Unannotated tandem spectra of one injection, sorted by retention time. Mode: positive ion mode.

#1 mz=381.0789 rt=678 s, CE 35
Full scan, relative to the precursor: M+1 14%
TOP, over 50%: 251.039,296.882
HIGH, 15 to 50%: 247.860,334.723,372.695
MID, 4 to 15%: 252.023,320.979,338.350,339.062,345.036,362.198,363.118,363.966
LOW, up to 4%: 252.885

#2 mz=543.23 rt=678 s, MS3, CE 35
TOP, over 50%: 148.284,381.198
HIGH, 15 to 50%: 483.334

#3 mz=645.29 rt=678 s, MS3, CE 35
TOP, over 50%: 585.266
MID, 4 to 15%: 483.216,586.222

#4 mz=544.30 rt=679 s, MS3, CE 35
TOP, over 50%: 460.046
HIGH, 15 to 50%: 376.229,458.587,509.187,526.348
MID, 4 to 15%: 183.520,400.862,528.321

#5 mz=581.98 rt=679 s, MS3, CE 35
TOP, over 50%: 290.662,300.782

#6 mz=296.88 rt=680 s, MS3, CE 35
TOP, over 50%: 212.817
MID, 4 to 15%: 265.912,279.172

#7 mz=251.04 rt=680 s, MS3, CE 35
TOP, over 50%: 134.479,191.039
HIGH, 15 to 50%: 141.355,197.722,243.346

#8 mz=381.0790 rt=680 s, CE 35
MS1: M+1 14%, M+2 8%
TOP, over 50%: 247.945,251.096,296.809
HIGH, 15 to 50%: 334.721,362.202,363.148
MID, 4 to 15%: 249.117,251.897,292.157,295.861,320.378,321.203,338.142,364.228

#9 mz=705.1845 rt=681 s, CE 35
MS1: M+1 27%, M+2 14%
TOP, over 50%: 543.247
HIGH, 15 to 50%: 645.390
MID, 4 to 15%: 621.034,687.422
LOW, up to 4%: 686.536

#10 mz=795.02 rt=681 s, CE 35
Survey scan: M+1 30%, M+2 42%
TOP, over 50%: 710.737,748.886
HIGH, 15 to 50%: 542.513,581.399,586.840,626.381,628.910,748.196,759.701,776.501,777.413,778.550,786.068
MID, 4 to 15%: 658.587

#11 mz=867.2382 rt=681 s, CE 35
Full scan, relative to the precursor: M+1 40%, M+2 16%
TOP, over 50%: 807.301
HIGH, 15 to 50%: 705.254,777.265,808.242
MID, 4 to 15%: 543.294,747.327,849.442
LOW, up to 4%: 687.273,848.754

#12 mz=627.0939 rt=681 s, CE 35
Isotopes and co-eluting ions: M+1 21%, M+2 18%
TOP, over 50%: 583.349,609.432,610.284
HIGH, 15 to 50%: 456.952,458.076,471.227,481.394,499.317,512.795,544.035,584.285,611.381,618.531
MID, 4 to 15%: 540.302

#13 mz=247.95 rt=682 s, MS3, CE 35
TOP, over 50%: 93.284

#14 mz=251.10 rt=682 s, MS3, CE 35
TOP, over 50%: 191.099,234.067
HIGH, 15 to 50%: 118.858

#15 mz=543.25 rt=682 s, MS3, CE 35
TOP, over 50%: 380.934

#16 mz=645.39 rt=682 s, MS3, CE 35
TOP, over 50%: 585.304
MID, 4 to 15%: 483.036,531.703

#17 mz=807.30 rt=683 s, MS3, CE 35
TOP, over 50%: 747.286
MID, 4 to 15%: 645.435,748.397

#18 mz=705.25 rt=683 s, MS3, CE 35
TOP, over 50%: 543.380,645.220
HIGH, 15 to 50%: 525.147
MID, 4 to 15%: 516.742,615.289,675.428,687.228

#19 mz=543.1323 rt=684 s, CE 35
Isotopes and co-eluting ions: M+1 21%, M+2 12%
TOP, over 50%: 381.095
HIGH, 15 to 50%: 374.808,524.445,525.316
MID, 4 to 15%: 290.881,339.253,363.135,381.696,415.356,453.357,456.820,483.270,534.321
LOW, up to 4%: 489.472

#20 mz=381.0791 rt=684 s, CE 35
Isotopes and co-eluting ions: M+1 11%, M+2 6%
TOP, over 50%: 247.913
HIGH, 15 to 50%: 210.906,251.055,297.078,334.711,350.271,351.252,362.977
MID, 4 to 15%: 208.866,223.902,234.946,248.750,312.388,372.654

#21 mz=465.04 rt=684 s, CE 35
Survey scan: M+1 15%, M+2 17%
TOP, over 50%: 322.194
HIGH, 15 to 50%: 418.883,447.279
MID, 4 to 15%: 309.229,310.238,350.069,381.326,411.147,435.371,445.822,448.303
LOW, up to 4%: 308.213,327.377,434.008

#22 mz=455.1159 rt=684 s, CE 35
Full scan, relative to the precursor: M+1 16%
TOP, over 50%: 366.313,436.415,437.374,447.059
HIGH, 15 to 50%: 311.933,322.387,326.070,426.150,438.389
MID, 4 to 15%: 308.151,324.187,394.325,424.097,434.933

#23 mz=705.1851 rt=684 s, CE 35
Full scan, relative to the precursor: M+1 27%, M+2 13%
TOP, over 50%: 543.197
HIGH, 15 to 50%: 544.223,645.285
MID, 4 to 15%: 525.283,646.277,687.334,688.354
LOW, up to 4%: 615.245

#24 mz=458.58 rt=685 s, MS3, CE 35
TOP, over 50%: 290.726,374.872
HIGH, 15 to 50%: 206.923,327.447,356.198

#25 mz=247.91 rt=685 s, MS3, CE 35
TOP, over 50%: 186.964

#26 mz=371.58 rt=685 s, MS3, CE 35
TOP, over 50%: 338.807
HIGH, 15 to 50%: 362.514

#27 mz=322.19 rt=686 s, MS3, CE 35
TOP, over 50%: 304.391

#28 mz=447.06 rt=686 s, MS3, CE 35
TOP, over 50%: 425.867
HIGH, 15 to 50%: 433.325
MID, 4 to 15%: 272.351,332.796,388.175,437.773,438.535
LOW, up to 4%: 290.466,416.211

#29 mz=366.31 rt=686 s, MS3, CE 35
TOP, over 50%: 324.245

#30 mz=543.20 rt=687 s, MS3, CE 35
TOP, over 50%: 316.138,381.095
HIGH, 15 to 50%: 363.118

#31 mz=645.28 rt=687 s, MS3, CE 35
TOP, over 50%: 585.353
HIGH, 15 to 50%: 586.343
MID, 4 to 15%: 484.050
LOW, up to 4%: 311.098,501.456

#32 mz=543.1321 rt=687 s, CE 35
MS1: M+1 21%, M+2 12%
TOP, over 50%: 381.240,428.790,524.466,525.293
HIGH, 15 to 50%: 315.355,396.393,415.399,481.365,526.338,533.906,534.661
MID, 4 to 15%: 310.164,363.238,429.495

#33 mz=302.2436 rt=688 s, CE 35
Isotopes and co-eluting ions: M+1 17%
TOP, over 50%: 243.149

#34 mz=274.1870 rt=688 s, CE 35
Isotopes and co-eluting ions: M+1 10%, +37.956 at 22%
TOP, over 50%: 175.058,257.168
HIGH, 15 to 50%: 215.172,256.154
MID, 4 to 15%: 142.091,157.091,157.985,214.126,239.145
LOW, up to 4%: 139.973,228.277

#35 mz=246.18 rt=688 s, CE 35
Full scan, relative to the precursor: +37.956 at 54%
TOP, over 50%: 128.997,228.097
HIGH, 15 to 50%: 146.986,229.135
MID, 4 to 15%: 83.982,183.146,211.151
LOW, up to 4%: 146.131

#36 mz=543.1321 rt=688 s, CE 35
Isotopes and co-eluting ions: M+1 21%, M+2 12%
TOP, over 50%: 525.424,526.354,527.420,534.509
HIGH, 15 to 50%: 381.219,429.442,535.556
MID, 4 to 15%: 310.217,363.233,382.424,396.293,411.956,416.333,509.492

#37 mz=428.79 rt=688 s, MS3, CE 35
TOP, over 50%: 419.913
HIGH, 15 to 50%: 380.372,411.364
MID, 4 to 15%: 232.433,351.808,368.375,407.555

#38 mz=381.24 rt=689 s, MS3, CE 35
TOP, over 50%: 372.095

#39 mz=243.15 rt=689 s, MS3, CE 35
TOP, over 50%: 184.016
HIGH, 15 to 50%: 215.216
MID, 4 to 15%: 138.056,155.962,197.182
LOW, up to 4%: 128.060

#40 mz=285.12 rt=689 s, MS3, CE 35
TOP, over 50%: 214.098
HIGH, 15 to 50%: 225.087,267.298
MID, 4 to 15%: 151.981,158.175,167.943,185.812,196.039,210.131,211.090,223.945,227.973,241.083
LOW, up to 4%: 197.076

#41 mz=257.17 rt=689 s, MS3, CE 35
TOP, over 50%: 214.174
HIGH, 15 to 50%: 142.042,158.048,211.128,240.134
MID, 4 to 15%: 112.017,194.050
LOW, up to 4%: 197.108

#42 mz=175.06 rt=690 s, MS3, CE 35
TOP, over 50%: 157.017,158.034
HIGH, 15 to 50%: 115.970,129.934
MID, 4 to 15%: 59.946,111.877,140.000

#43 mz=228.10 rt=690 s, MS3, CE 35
TOP, over 50%: 129.024,183.170
HIGH, 15 to 50%: 211.186

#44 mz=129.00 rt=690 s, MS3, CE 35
TOP, over 50%: 83.908
MID, 4 to 15%: 101.014

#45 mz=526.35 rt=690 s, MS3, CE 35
TOP, over 50%: 508.420,509.354
HIGH, 15 to 50%: 255.205,466.113,496.319,517.123
MID, 4 to 15%: 337.085,341.209,378.178,379.303,411.236,416.546,482.226,491.652

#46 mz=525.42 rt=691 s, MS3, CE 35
TOP, over 50%: 378.090,507.393,508.397
HIGH, 15 to 50%: 267.434,299.297,369.197,379.450,424.158,463.552,466.372,479.476,509.343,511.369,516.633

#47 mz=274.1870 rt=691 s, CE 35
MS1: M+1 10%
TOP, over 50%: 175.033,257.171
HIGH, 15 to 50%: 215.088,239.156,256.262
MID, 4 to 15%: 142.037,157.010,158.054,214.133
LOW, up to 4%: 240.190

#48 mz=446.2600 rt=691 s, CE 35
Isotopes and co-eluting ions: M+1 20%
TOP, over 50%: 258.155,276.153
HIGH, 15 to 50%: 170.921,240.065,411.281,427.328,428.315
MID, 4 to 15%: 129.073,143.013,147.088,218.073,222.134,300.208,375.289

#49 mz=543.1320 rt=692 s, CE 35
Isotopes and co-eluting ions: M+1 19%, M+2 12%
TOP, over 50%: 428.979,525.376,533.814
HIGH, 15 to 50%: 381.197,419.951,524.467,534.514
MID, 4 to 15%: 477.476,481.333,486.368,489.367,507.430,508.445,526.376

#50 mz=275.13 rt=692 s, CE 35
TOP, over 50%: 257.150,258.111
HIGH, 15 to 50%: 175.075
MID, 4 to 15%: 142.000,157.059,215.133,239.245,240.254,256.190
LOW, up to 4%: 158.099,214.180

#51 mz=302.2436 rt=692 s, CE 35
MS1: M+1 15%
TOP, over 50%: 243.158
MID, 4 to 15%: 284.135,285.174

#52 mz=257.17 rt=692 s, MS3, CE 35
TOP, over 50%: 214.184
HIGH, 15 to 50%: 142.066,158.035,211.123,240.216
LOW, up to 4%: 139.978,194.162

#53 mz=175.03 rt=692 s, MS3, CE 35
TOP, over 50%: 116.051,157.061,158.107
HIGH, 15 to 50%: 130.060
MID, 4 to 15%: 59.846
LOW, up to 4%: 133.107,139.944

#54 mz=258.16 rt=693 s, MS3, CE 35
TOP, over 50%: 222.086,240.191
HIGH, 15 to 50%: 129.097
MID, 4 to 15%: 195.155,212.097,241.118

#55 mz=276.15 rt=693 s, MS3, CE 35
TOP, over 50%: 258.111
MID, 4 to 15%: 240.186
LOW, up to 4%: 259.081

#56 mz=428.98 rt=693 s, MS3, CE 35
TOP, over 50%: 419.912
HIGH, 15 to 50%: 360.224
MID, 4 to 15%: 235.076,253.117,302.869,369.201,389.342,399.290,406.969,410.953

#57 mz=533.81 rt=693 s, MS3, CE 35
TOP, over 50%: 524.957
HIGH, 15 to 50%: 360.285,419.919,445.155,463.420
MID, 4 to 15%: 351.190,365.447,464.419,471.501,481.388,489.463,511.216,515.304,525.896

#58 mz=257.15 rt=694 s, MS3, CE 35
TOP, over 50%: 240.166
HIGH, 15 to 50%: 211.142,214.071
MID, 4 to 15%: 129.030,212.174,239.103
LOW, up to 4%: 222.124

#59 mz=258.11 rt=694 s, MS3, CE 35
TOP, over 50%: 240.019
HIGH, 15 to 50%: 223.041,241.092

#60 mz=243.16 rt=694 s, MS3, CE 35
TOP, over 50%: 184.026
HIGH, 15 to 50%: 215.251
MID, 4 to 15%: 109.908,111.936,138.002,156.099,197.228

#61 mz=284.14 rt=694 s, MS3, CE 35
TOP, over 50%: 225.131
HIGH, 15 to 50%: 197.122,224.199,266.571,267.322
MID, 4 to 15%: 213.199,222.934,249.179,261.638
LOW, up to 4%: 129.076,209.278

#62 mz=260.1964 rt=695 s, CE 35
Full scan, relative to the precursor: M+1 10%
TOP, over 50%: 242.090
HIGH, 15 to 50%: 129.060,147.014,243.236
MID, 4 to 15%: 197.172
LOW, up to 4%: 83.956

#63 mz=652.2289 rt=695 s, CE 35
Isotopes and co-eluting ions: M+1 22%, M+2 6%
TOP, over 50%: 324.945
HIGH, 15 to 50%: 342.796,486.818
MID, 4 to 15%: 323.772,392.278,472.137,504.879,515.292,633.330,634.447
LOW, up to 4%: 289.093,615.357

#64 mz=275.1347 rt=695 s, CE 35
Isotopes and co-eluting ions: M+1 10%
TOP, over 50%: 257.217,258.089
MID, 4 to 15%: 175.076
LOW, up to 4%: 215.120,240.219

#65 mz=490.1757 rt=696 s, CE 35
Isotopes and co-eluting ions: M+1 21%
TOP, over 50%: 148.071,471.376,472.353
HIGH, 15 to 50%: 325.135,343.213,375.301,473.329
MID, 4 to 15%: 147.105,303.258,304.181,344.252,390.298,454.312,455.320

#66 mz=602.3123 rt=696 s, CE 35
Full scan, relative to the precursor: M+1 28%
TOP, over 50%: 400.262,583.460,584.390
HIGH, 15 to 50%: 260.196,585.429,592.420,593.083
MID, 4 to 15%: 382.249,414.354,473.418,474.434,565.376,566.460,567.441

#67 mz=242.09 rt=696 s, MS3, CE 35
TOP, over 50%: 128.989,197.095
HIGH, 15 to 50%: 225.110

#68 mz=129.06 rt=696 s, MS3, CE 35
TOP, over 50%: 83.921
MID, 4 to 15%: 100.976
LOW, up to 4%: 111.076

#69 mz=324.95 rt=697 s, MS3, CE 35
TOP, over 50%: 162.928
HIGH, 15 to 50%: 145.029,160.903,257.930,289.244,307.266

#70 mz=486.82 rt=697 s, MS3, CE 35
TOP, over 50%: 244.409

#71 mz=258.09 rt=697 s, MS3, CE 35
TOP, over 50%: 240.000
HIGH, 15 to 50%: 223.114,241.003
LOW, up to 4%: 215.211

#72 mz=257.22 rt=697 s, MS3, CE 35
TOP, over 50%: 240.162
MID, 4 to 15%: 129.061,211.183,214.223,239.132
LOW, up to 4%: 128.391,212.173,222.069

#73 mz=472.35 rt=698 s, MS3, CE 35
TOP, over 50%: 326.292,454.350,455.462
HIGH, 15 to 50%: 209.225,225.206,280.974,325.561,336.390,340.034,357.325,397.199,427.401,429.181,436.195

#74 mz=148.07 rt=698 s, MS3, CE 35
TOP, over 50%: 129.985
HIGH, 15 to 50%: 101.825

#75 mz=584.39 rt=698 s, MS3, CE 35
TOP, over 50%: 566.376
HIGH, 15 to 50%: 548.657
MID, 4 to 15%: 198.964,217.332,271.157,368.240,456.194,479.139,513.677,540.555,549.624,565.399,567.478,568.469

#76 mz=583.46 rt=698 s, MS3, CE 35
TOP, over 50%: 565.440,566.439
HIGH, 15 to 50%: 297.659,340.354,435.080,456.989,482.140,540.214,553.368,567.432
MID, 4 to 15%: 292.232,525.468,538.338,550.201

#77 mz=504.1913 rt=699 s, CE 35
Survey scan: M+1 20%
TOP, over 50%: 262.155,468.352,485.407,486.350
HIGH, 15 to 50%: 148.076,244.232,357.141,469.439
MID, 4 to 15%: 226.139,242.194,253.164,270.295,390.294,398.416

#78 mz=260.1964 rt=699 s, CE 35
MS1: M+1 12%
TOP, over 50%: 129.064,242.135
HIGH, 15 to 50%: 146.993,197.141,243.116
MID, 4 to 15%: 83.957

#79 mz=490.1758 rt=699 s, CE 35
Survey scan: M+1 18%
TOP, over 50%: 148.034,472.363
HIGH, 15 to 50%: 343.188,375.290,471.295,473.312
MID, 4 to 15%: 246.040,275.306,304.358,325.074,361.403,374.369,454.273,455.278

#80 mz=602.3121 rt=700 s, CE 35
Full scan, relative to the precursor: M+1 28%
TOP, over 50%: 583.379,584.373
HIGH, 15 to 50%: 260.247,400.412,414.311,565.416,566.438,567.512,585.472,592.541,593.535
MID, 4 to 15%: 403.315,494.913,519.005

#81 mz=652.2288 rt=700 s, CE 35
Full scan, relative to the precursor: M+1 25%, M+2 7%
TOP, over 50%: 325.030
HIGH, 15 to 50%: 324.314,486.830,634.219
MID, 4 to 15%: 271.150,342.899,376.086,471.529,490.064,504.950,515.544,633.462,635.497
LOW, up to 4%: 307.009

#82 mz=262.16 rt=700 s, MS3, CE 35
TOP, over 50%: 226.119,244.083,245.160
HIGH, 15 to 50%: 129.049,146.993
MID, 4 to 15%: 84.160,129.994,139.045,198.074,208.929,227.144
LOW, up to 4%: 100.981

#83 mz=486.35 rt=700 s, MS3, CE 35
TOP, over 50%: 340.220,468.356,469.384
HIGH, 15 to 50%: 270.491,271.226,314.201,325.307,339.092,353.207,357.350,373.050,442.099,451.432,458.398

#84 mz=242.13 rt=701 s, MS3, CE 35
TOP, over 50%: 128.981,197.122
HIGH, 15 to 50%: 225.075

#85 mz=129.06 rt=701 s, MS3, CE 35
TOP, over 50%: 83.868
MID, 4 to 15%: 100.947,111.132

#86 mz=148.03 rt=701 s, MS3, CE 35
TOP, over 50%: 130.021
HIGH, 15 to 50%: 101.871
MID, 4 to 15%: 130.889

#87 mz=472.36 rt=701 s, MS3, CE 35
TOP, over 50%: 373.316,437.113,454.333,455.317
HIGH, 15 to 50%: 326.270,340.078,374.058,385.556,400.459
MID, 4 to 15%: 240.062,308.223,323.302,359.464,442.324

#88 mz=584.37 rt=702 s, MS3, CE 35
TOP, over 50%: 566.496
HIGH, 15 to 50%: 567.501
MID, 4 to 15%: 270.075,292.207,324.355,328.317,367.332,438.266,455.297,482.353,488.910,540.386,548.237,565.235

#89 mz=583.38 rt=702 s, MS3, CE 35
TOP, over 50%: 566.448
HIGH, 15 to 50%: 437.426,514.122,530.537,565.284,567.184
MID, 4 to 15%: 358.526,381.531,417.092,421.186,519.771,539.668,547.105,550.388

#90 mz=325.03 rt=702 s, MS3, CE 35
TOP, over 50%: 163.006
HIGH, 15 to 50%: 271.169,288.811

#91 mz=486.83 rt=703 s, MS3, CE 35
TOP, over 50%: 444.890

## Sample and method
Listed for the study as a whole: food metagenome, blank sample
MS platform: LTQ-FT (Thermo Fisher Scientific)
Sample: food: Natto; organism: food metagenome
Title: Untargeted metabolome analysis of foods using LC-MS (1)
